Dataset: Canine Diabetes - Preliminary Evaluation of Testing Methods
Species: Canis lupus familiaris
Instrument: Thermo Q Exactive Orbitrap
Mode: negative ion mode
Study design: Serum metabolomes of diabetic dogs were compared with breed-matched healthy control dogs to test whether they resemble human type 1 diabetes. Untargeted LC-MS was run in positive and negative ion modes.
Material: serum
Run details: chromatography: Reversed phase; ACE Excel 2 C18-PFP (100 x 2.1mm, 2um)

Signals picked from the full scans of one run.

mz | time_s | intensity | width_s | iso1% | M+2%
223.0950 | 591 | 1.6e5 | 2 | 11 | -
397.1785 | 593 | 4.4e5 | 2 | 23 | 36
475.1947 | 593 | 1.9e5 | 2 | 24 | -
424.1978 | 593 | 9.6e4 | 2 | 26 | -
214.1448 | 593 | 1.3e5 | 2 | 12 | -
247.0102 | 593 | 1.0e5 | 5 | - | -
146.9234 | 593 | 8.6e4 | 46 | - | -
496.2737 | 593 | 8.4e4 | 5 | - | -
229.0174 | 593 | 2.0e5 | 7 | 12 | 6
215.0385 | 594 | 4.2e5 | 6 | 10 | -
229.0617 | 594 | 5.5e5 | 2 | 12 | -
183.0662 | 594 | 8.1e4 | 2 | - | -
92.0250 | 595 | 2.0e5 | 24 | - | -
275.0570 | 595 | 1.4e5 | 5 | 11 | -
180.8996 | 595 | 1.1e5 | 113 | - | -
120.0568 | 596 | 8.9e4 | 11 | - | -
192.9284 | 596 | 8.2e4 | 45 | - | -
107.0249 | 596 | 1.0e5 | 3 | - | -
98.0245 | 596 | 9.4e4 | 55 | - | -
107.0442 | 596 | 7.3e4 | 3 | - | -
512.2691 | 596 | 1.6e5 | 5 | 32 | -
343.2123 | 596 | 1.6e5 | 3 | 18 | -
321.0437 | 596 | 8.6e4 | 4 | 17 | -
298.8879 | 596 | 2.5e5 | 5 | - | -
289.0386 | 597 | 1.6e5 | 8 | - | -
199.0078 | 597 | 8.7e4 | 2 | - | -
209.0368 | 597 | 2.6e5 | 2 | 12 | -
226.0271 | 597 | 1.5e5 | 2 | 6 | -
277.0240 | 597 | 1.3e5 | 2 | - | -
305.0881 | 597 | 1.4e5 | 2 | 18 | -
262.0176 | 597 | 1.1e5 | 4 | - | -
199.0974 | 598 | 7.9e4 | 2 | - | -
347.1245 | 598 | 4.6e5 | 2 | 19 | 4
178.0509 | 598 | 3.5e5 | 2 | - | -
241.1080 | 598 | 1.2e5 | 3 | 15 | -
140.0430 | 598 | 3.8e5 | 3 | - | -
650.2581 | 598 | 1.5e5 | 2 | 39 | -
134.0611 | 598 | 9.8e4 | 3 | - | -
644.2425 | 598 | 2.8e5 | 2 | 34 | 13
170.8709 | 598 | 2.5e5 | 2 | - | -
572.2426 | 598 | 1.8e5 | 2 | 29 | 36
126.8810 | 598 | 1.4e5 | 2 | - | -
128.8781 | 598 | 9.2e4 | 2 | - | -
239.0910 | 598 | 8.2e4 | 3 | - | -
614.2072 | 598 | 7.6e4 | 2 | 39 | -
172.8677 | 599 | 1.6e5 | 2 | - | -
93.0074 | 599 | 9.3e4 | 23 | - | -
214.1446 | 599 | 3.5e5 | 2 | 11 | -
172.8306 | 599 | 7.8e4 | 2 | - | -
168.8362 | 599 | 7.3e4 | 2 | - | -
88.9876 | 599 | 5.8e5 | 8 | - | -
158.8467 | 599 | 2.8e5 | 1 | - | -
660.3413 | 599 | 2.3e5 | 3 | 44 | -
170.8332 | 599 | 1.0e5 | 3 | - | -
309.0076 | 599 | 1.2e5 | 5 | - | -
409.9867 | 599 | 9.7e4 | 1 | - | -
288.0913 | 599 | 9.2e4 | 3 | - | -
141.0309 | 599 | 7.9e4 | 2 | - | -
149.0467 | 599 | 7.8e4 | 2 | - | -
93.0340 | 600 | 1.2e5 | 3 | - | -
255.1600 | 600 | 9.2e4 | 3 | - | -
175.0622 | 600 | 8.5e4 | 1 | - | -
879.3611 | 600 | 8.4e4 | 1 | - | -
138.0275 | 600 | 2.1e5 | 3 | - | -
442.9585 | 600 | 8.5e4 | 2 | - | -
222.1132 | 600 | 3.5e5 | 2 | 8 | -
206.3548 | 600 | 1.6e5 | 2 | - | -
651.1402 | 600 | 1.4e5 | 2 | 35 | -
280.6096 | 600 | 1.1e5 | 2 | - | -
225.0223 | 600 | 1.1e5 | 6 | - | -
440.9605 | 600 | 8.4e4 | 2 | - | -
205.7328 | 600 | 7.8e4 | 2 | - | -
95.0247 | 600 | 7.3e4 | 1 | - | -
326.1247 | 600 | 3.6e5 | 2 | 18 | -
239.0018 | 600 | 2.1e5 | 4 | - | -
80.9744 | 600 | 1.7e5 | 76 | - | -
880.3160 | 600 | 1.7e5 | 2 | 46 | -
376.1067 | 600 | 1.1e5 | 3 | - | -
229.0535 | 600 | 9.0e4 | 3 | - | -
205.7421 | 600 | 9.0e4 | 2 | - | -
107.0495 | 600 | 4.4e5 | 2 | - | -
378.0948 | 600 | 2.7e5 | 2 | 23 | -
645.1965 | 601 | 1.9e5 | 2 | 36 | -
886.3365 | 601 | 1.5e5 | 2 | 38 | -
365.0957 | 601 | 1.3e5 | 2 | - | -
361.1512 | 601 | 1.0e5 | 2 | - | -
654.1273 | 601 | 1.0e5 | 2 | - | -
82.9714 | 601 | 9.3e4 | 25 | - | -
410.0764 | 601 | 5.9e5 | 3 | 20 | -
426.0493 | 601 | 1.1e5 | 3 | - | -
228.1601 | 601 | 2.7e5 | 2 | - | -
193.0901 | 601 | 1.5e5 | 4 | - | -
478.0640 | 601 | 1.3e5 | 3 | - | -
137.0356 | 601 | 7.3e4 | 24 | - | -
338.0776 | 601 | 4.1e5 | 3 | 18 | 36
109.0406 | 601 | 3.9e5 | 39 | - | -
122.0360 | 601 | 3.0e5 | 1 | - | -
107.0361 | 601 | 2.6e5 | 1 | - | -
145.0519 | 601 | 2.4e5 | 1 | - | -
241.0173 | 601 | 2.4e5 | 5 | 14 | -
